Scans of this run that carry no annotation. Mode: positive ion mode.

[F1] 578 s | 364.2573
{108.0421; 13% / 109.0964; 4% / 110.0573; 3% / 133.1006; 4% / 136.0367; 100% / 137.0417; 8% / 154.0455; 4% / 164.0343; 5% / 234.1107; 4% / 346.2361; 13%}

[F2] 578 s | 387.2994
{139.0723; 5% / 149.0969; 5% / 151.0742; 36% / 152.0768; 8% / 161.0934; 7% / 163.1067; 5% / 173.0942; 11% / 175.1118; 13% / 177.0880; 27% / 187.1121; 5% / 189.1250; 11% / 191.1054; 100% / 192.1066; 19% / 205.1214; 21%}

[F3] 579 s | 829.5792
{277.2123; 8% / 426.2711; 100% / 427.2778; 82% / 428.2842; 14% / 574.3249; 3%}

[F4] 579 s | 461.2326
{137.0954; 8% / 149.0950; 9% / 164.0816; 6% / 165.0894; 100% / 166.0922; 9% / 189.0022; 6% / 199.0204; 4% / 203.0205; 12% / 203.1105; 4% / 205.0155; 6% / 205.1184; 8% / 309.1353; 7% / 327.1621; 7% / 403.2766; 9%}

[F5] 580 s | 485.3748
{98.9771; 21% / 149.0096; 10% / 178.0484; 14% / 193.1135; 9% / 210.0745; 16% / 263.0494; 10% / 275.9745; 10% / 311.1889; 11% / 321.2758; 100% / 322.2757; 29% / 329.1988; 20% / 330.1996; 13% / 483.3299; 23% / 483.3715; 16%}

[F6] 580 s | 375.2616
{95.0819; 12% / 107.0855; 10% / 109.0999; 13% / 121.0963; 10% / 123.1198; 7% / 130.9994; 10% / 136.0354; 13% / 149.0110; 24% / 167.0236; 12% / 177.0883; 9% / 319.1922; 15% / 320.1953; 13% / 337.2040; 100% / 338.2111; 21%}

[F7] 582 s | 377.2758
{91.0548; 18% / 130.9973; 20% / 136.0368; 14% / 145.0975; 16% / 149.0107; 35% / 159.1183; 11% / 167.0210; 35% / 319.1928; 35% / 337.2006; 100% / 338.2068; 65% / 339.2089; 25% / 341.1970; 17% / 355.2160; 12% / 375.2509; 28%}

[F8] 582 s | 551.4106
{130.9980; 16% / 149.0101; 17% / 167.0211; 17% / 197.1179; 14% / 206.1224; 7% / 263.2351; 13% / 319.1907; 16% / 320.1959; 6% / 337.2028; 100% / 337.2728; 13% / 338.2074; 22% / 355.2133; 8% / 374.2565; 16% / 393.2293; 10%}

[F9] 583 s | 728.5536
{197.1180; 17% / 206.1236; 7% / 243.1415; 8% / 263.2366; 4% / 319.1905; 4% / 337.2020; 18% / 337.2691; 4% / 338.2050; 4% / 374.2556; 70% / 374.7570; 35% / 375.2552; 14% / 377.2635; 100% / 378.2661; 9% / 393.2272; 4%}

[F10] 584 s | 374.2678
{93.0673; 4% / 95.0844; 9% / 119.0833; 4% / 131.0001; 16% / 149.0100; 23% / 163.1448; 5% / 167.0221; 16% / 223.0523; 4% / 319.1934; 22% / 337.2018; 100% / 338.2043; 11% / 341.1958; 4% / 355.2100; 10% / 356.2151; 4%}

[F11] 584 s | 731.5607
{197.1180; 4% / 337.2034; 6% / 374.2554; 14% / 374.7570; 7% / 375.2522; 7% / 377.2632; 100% / 378.2669; 24% / 379.2698; 4%}

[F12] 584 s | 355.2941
{91.0526; 31% / 93.0675; 40% / 95.0838; 100% / 105.0693; 31% / 107.0849; 32% / 109.1002; 72% / 119.0811; 39% / 121.0983; 46% / 123.1162; 35% / 133.0992; 37% / 149.1289; 30% / 175.1457; 31% / 245.2249; 55% / 263.2345; 48%}

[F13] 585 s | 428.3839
{85.0257; 100% / 86.0267; 20% / 109.0983; 14% / 129.0765; 14% / 144.1005; 39% / 151.0707; 41% / 165.0897; 15% / 177.0880; 38% / 191.1059; 36% / 205.1241; 25% / 311.2939; 81% / 312.2944; 18% / 337.2031; 39% / 369.2984; 33%}

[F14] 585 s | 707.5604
{353.2644; 85% / 354.2671; 11% / 375.2480; 65% / 376.2529; 18% / 377.2631; 100% / 378.2664; 25%}

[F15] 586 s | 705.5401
{353.2642; 26% / 354.2712; 4% / 375.2483; 100% / 376.2514; 25% / 377.2637; 29% / 378.2681; 4%}

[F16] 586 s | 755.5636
{349.2032; 3% / 375.2469; 100% / 376.2500; 20% / 377.2625; 18% / 378.2732; 4% / 403.2783; 73% / 404.2815; 16% / 405.2963; 4%}

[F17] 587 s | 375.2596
{105.0684; 36% / 119.0854; 46% / 125.0238; 39% / 133.0988; 59% / 136.0385; 100% / 154.0514; 81% / 186.0538; 47% / 227.0442; 40% / 263.0291; 41% / 317.1754; 51% / 335.1862; 85% / 337.2071; 46% / 349.2052; 88% / 360.3006; 34%}

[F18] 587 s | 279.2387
{81.0695; 45% / 93.0681; 22% / 95.0827; 100% / 105.0703; 12% / 107.0853; 41% / 109.0987; 96% / 119.0837; 28% / 121.1002; 24% / 123.1160; 17% / 137.1297; 24% / 145.0996; 16% / 161.1359; 12% / 173.1293; 14% / 187.1444; 11%}

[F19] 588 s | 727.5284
{375.2476; 100% / 376.2506; 21% / 377.2628; 11%}

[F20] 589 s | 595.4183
{317.1759; 100% / 318.1815; 22% / 319.1780; 4% / 335.1877; 93% / 336.1899; 23% / 353.1920; 4% / 358.2091; 3%}

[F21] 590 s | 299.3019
{81.0684; 14% / 83.0776; 4% / 93.0686; 10% / 95.0835; 100% / 96.0903; 6% / 97.0992; 13% / 107.0832; 7% / 109.0994; 29% / 110.1023; 4% / 123.1131; 9% / 137.1297; 4% / 223.1035; 4%}

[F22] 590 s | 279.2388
{79.0513; 9% / 81.0688; 8% / 93.0684; 12% / 95.0833; 100% / 107.0823; 10% / 109.0984; 68% / 110.1007; 6% / 117.0679; 7% / 119.0811; 9% / 121.1000; 17% / 123.1151; 20% / 133.1007; 14% / 135.1144; 8% / 173.1329; 11%}

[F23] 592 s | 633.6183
{81.0688; 15% / 95.0842; 78% / 97.0994; 28% / 109.0998; 100% / 111.1160; 43% / 123.1156; 57% / 125.1306; 12% / 137.1311; 37% / 151.1473; 16% / 207.2088; 15% / 263.2728; 56% / 281.2832; 61% / 282.2881; 13% / 299.2924; 36%}

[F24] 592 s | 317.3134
{79.0516; 5% / 81.0682; 20% / 91.0521; 4% / 93.0671; 3% / 95.0843; 100% / 96.0886; 10% / 97.1005; 8% / 107.0829; 3% / 109.0995; 53% / 110.1022; 6% / 111.1143; 9% / 123.1163; 12% / 137.1305; 6% / 263.2695; 3%}

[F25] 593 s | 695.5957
{125.0210; 6% / 335.2559; 5% / 339.2863; 81% / 340.2906; 23% / 343.2202; 5% / 375.2510; 60% / 376.2534; 90% / 377.2587; 34% / 378.2578; 3% / 379.2819; 100% / 380.2899; 17% / 381.2903; 4% / 693.4487; 3%}

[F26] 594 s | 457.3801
{121.0997; 11% / 133.0979; 10% / 147.1165; 15% / 163.1465; 15% / 175.1474; 14% / 177.1648; 9% / 189.1644; 37% / 191.1799; 70% / 192.1844; 11% / 203.1793; 100% / 204.1839; 20% / 205.1976; 11% / 231.2090; 12% / 249.1856; 17%}

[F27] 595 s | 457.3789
{133.1000; 15% / 135.1161; 14% / 147.1152; 10% / 161.1326; 8% / 163.1478; 16% / 189.1639; 25% / 191.1799; 57% / 192.1850; 9% / 201.1664; 8% / 203.1795; 100% / 204.1836; 15% / 249.1843; 14% / 436.2864; 10% / 437.2880; 9%}

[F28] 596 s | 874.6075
{201.1619; 4% / 208.0649; 4% / 215.1815; 5% / 339.2706; 11% / 357.2784; 11% / 358.2805; 4% / 464.2827; 100% / 465.2865; 29% / 466.2862; 10%}

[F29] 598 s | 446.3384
{93.0687; 6% / 123.0432; 12% / 136.0752; 100% / 137.0789; 10% / 147.0449; 11% / 149.0976; 14% / 151.0712; 9% / 165.0535; 80% / 165.0904; 14% / 166.0614; 7% / 166.0916; 8% / 182.0813; 38% / 183.0870; 8% / 443.3458; 7%}

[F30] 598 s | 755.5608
{374.3039; 37% / 375.2515; 100% / 375.3048; 7% / 376.2544; 22% / 377.2627; 3% / 401.2692; 7% / 403.2829; 54% / 404.2856; 14%}

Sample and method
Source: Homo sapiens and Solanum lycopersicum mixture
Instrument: maXis
Serum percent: 0
Material: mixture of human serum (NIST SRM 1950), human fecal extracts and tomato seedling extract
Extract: 70/30 methanol/water, SPE Oasis HLB
Project: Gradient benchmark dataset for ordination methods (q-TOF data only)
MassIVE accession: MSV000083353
